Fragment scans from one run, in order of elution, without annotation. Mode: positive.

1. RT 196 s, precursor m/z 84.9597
84.9598 (1000); 85.0286 (63); 85.0398 (268); 85.0475 (47)
85.0652 (31); 85.0762 (177); 85.0842 (28)

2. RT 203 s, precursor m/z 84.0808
75.6112 (47); 84.0809 (1000)

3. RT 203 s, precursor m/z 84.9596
84.9598 (1000); 85.0396 (354); 85.0473 (51); 85.0647 (38)
85.0762 (223)

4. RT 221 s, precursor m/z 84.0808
84.0445 (1000); 84.0810 (373)

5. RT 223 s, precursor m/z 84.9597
84.9598 (1000); 85.0285 (110); 85.0398 (246); 85.0647 (31)
85.0760 (179); 85.0841 (39)

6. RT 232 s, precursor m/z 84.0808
84.0445 (1000); 84.0808 (362)

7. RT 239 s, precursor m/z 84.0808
84.0445 (1000); 84.0810 (398)

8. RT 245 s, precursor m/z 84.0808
76.1064 (36); 84.0809 (1000)

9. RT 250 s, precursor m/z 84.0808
84.0446 (1000); 84.0557 (128); 84.0810 (445)

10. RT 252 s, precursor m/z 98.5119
77.9989 (140); 81.0447 (70); 87.0041 (1000); 90.9476 (149)
96.0092 (78)

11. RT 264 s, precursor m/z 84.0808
84.0445 (1000); 84.0558 (136); 84.0809 (418)

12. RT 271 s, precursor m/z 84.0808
75.0791 (44); 84.0809 (1000)

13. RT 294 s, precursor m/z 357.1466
90.9766 (147); 220.9342 (135); 288.9212 (49); 339.2340 (6)
357.1468 (1000)

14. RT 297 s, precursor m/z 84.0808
77.5843 (57); 84.0809 (1000)

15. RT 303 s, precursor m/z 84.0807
75.8789 (46); 84.0809 (1000)

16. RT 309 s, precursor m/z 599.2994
82.9019 (34); 153.9461 (36); 200.9523 (710); 301.0863 (66)
319.0947 (130); 326.8982 (67); 329.0813 (206); 333.1105 (76)
336.9264 (75); 347.0914 (638); 389.1393 (43); 455.1483 (123)
497.1957 (1000); 539.2411 (507); 581.2900 (453)

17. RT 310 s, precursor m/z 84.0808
84.0445 (1000); 84.0557 (161); 84.0809 (507)

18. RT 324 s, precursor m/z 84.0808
76.4818 (50); 84.0809 (1000)

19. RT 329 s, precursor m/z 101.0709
83.0494 (57); 85.0832 (58); 101.0710 (1000)

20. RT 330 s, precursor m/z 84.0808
84.0445 (1000); 84.0809 (328)

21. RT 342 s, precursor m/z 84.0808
84.0445 (1000); 84.0811 (217)

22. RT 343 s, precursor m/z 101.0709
101.0345 (314); 101.0710 (1000); 101.0789 (281); 101.1073 (64)
101.1150 (55)

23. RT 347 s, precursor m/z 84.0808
80.9449 (75); 84.0809 (1000)

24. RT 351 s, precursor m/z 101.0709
83.0492 (53); 101.0710 (1000)

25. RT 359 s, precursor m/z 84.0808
75.9240 (63); 84.0809 (1000)

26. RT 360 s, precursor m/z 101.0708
101.0347 (300); 101.0711 (1000); 101.0791 (273); 101.1154 (43)

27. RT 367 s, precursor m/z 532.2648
263.0468 (156); 319.1092 (365); 375.1722 (1000); 431.2346 (471)
487.2973 (341); 532.2648 (99)

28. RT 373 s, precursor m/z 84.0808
78.9454 (49); 84.0809 (1000)

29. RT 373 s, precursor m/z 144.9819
100.1120 (332); 103.9556 (118); 121.9661 (1000); 144.9821 (79)

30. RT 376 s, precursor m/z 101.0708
101.0345 (256); 101.0709 (1000); 101.0785 (152); 101.1074 (57)

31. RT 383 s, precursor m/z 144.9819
100.1121 (284); 103.9555 (103); 121.9661 (1000); 144.9821 (86)

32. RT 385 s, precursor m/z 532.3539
91.0543 (31); 119.0855 (1000); 120.0888 (394); 133.0647 (131)
134.0681 (51); 263.0467 (24); 319.1093 (45); 375.1718 (146)
431.2343 (68); 487.2961 (59); 532.3556 (47)

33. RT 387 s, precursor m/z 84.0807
81.9953 (57); 84.0808 (1000)

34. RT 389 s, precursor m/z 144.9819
100.1120 (216); 103.9555 (104); 121.9661 (1000); 144.9821 (75)

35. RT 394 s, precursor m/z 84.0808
80.4746 (61); 84.0809 (1000)

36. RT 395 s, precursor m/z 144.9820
100.1120 (248); 103.9555 (105); 121.9661 (1000); 144.9820 (76)

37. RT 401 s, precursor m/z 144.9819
100.1120 (232); 103.9555 (107); 121.9661 (1000); 144.9820 (76)

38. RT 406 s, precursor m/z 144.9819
100.1120 (231); 103.9555 (105); 121.9661 (1000); 144.9821 (82)

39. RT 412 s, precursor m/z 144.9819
100.1121 (235); 103.9556 (111); 121.9661 (1000); 144.9821 (81)

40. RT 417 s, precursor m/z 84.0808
84.0445 (461); 84.0556 (317); 84.0638 (223); 84.0808 (1000)

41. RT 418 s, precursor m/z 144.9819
100.1121 (272); 103.9555 (105); 121.9661 (1000); 144.9821 (80)

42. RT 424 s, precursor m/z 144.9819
100.1120 (283); 103.9555 (110); 121.9661 (1000); 144.9821 (89)

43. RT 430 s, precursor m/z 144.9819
100.1120 (218); 103.9555 (107); 121.9661 (1000); 144.9821 (90)

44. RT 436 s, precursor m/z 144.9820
100.1121 (224); 103.9555 (111); 121.9661 (1000); 144.9821 (83)

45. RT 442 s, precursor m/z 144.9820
100.1121 (211); 103.9555 (103); 121.9661 (1000); 144.9821 (78)

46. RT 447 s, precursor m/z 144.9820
100.1120 (189); 103.9555 (109); 121.9661 (1000); 144.9821 (84)

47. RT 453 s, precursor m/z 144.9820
100.1120 (159); 103.9556 (101); 121.9661 (1000); 144.9822 (88)

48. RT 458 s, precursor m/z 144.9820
100.1120 (111); 103.9556 (111); 121.9661 (1000); 144.9822 (93)

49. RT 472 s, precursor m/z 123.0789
82.0527 (1000); 123.0806 (127)

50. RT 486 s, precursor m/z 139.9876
116.9719 (1000)

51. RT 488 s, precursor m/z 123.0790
82.0527 (1000); 123.0802 (131)

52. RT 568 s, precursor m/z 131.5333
86.0964 (45); 88.0043 (1000); 90.9768 (268); 96.9403 (27)
97.0096 (667); 111.0202 (103); 115.9641 (303); 121.9662 (95)

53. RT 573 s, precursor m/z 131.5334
78.9992 (41); 86.0965 (41); 88.0043 (1000); 90.9765 (212)
97.0096 (705); 111.0203 (37); 115.9640 (295); 116.9719 (102)
121.9660 (97)

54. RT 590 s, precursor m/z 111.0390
78.9988 (24); 79.0180 (66); 87.0041 (295); 88.0042 (1000)
90.9477 (33); 97.0095 (602); 99.0135 (31); 106.0148 (37)

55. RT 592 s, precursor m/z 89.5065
77.9989 (69); 87.0041 (1000)

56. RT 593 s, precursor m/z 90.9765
79.0181 (1000); 88.0047 (144); 88.0232 (464)

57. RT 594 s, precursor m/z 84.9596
84.9113 (25); 84.9598 (1000); 85.0397 (128); 85.0477 (45)
85.0762 (66); 85.0843 (11)

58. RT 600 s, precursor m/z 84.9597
84.9113 (14); 84.9598 (1000); 85.0286 (18); 85.0397 (100)
85.0478 (50); 85.0648 (9); 85.0759 (68); 85.0843 (11)

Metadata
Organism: Homo sapiens
Mass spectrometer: Q Exactive
Study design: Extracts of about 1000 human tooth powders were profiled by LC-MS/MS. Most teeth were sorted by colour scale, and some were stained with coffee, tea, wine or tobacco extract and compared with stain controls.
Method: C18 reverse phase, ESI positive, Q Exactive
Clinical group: no disease reported
Extract: methanol-water (1:1)
Material: tooth powder
Data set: phase2 1000 teeth
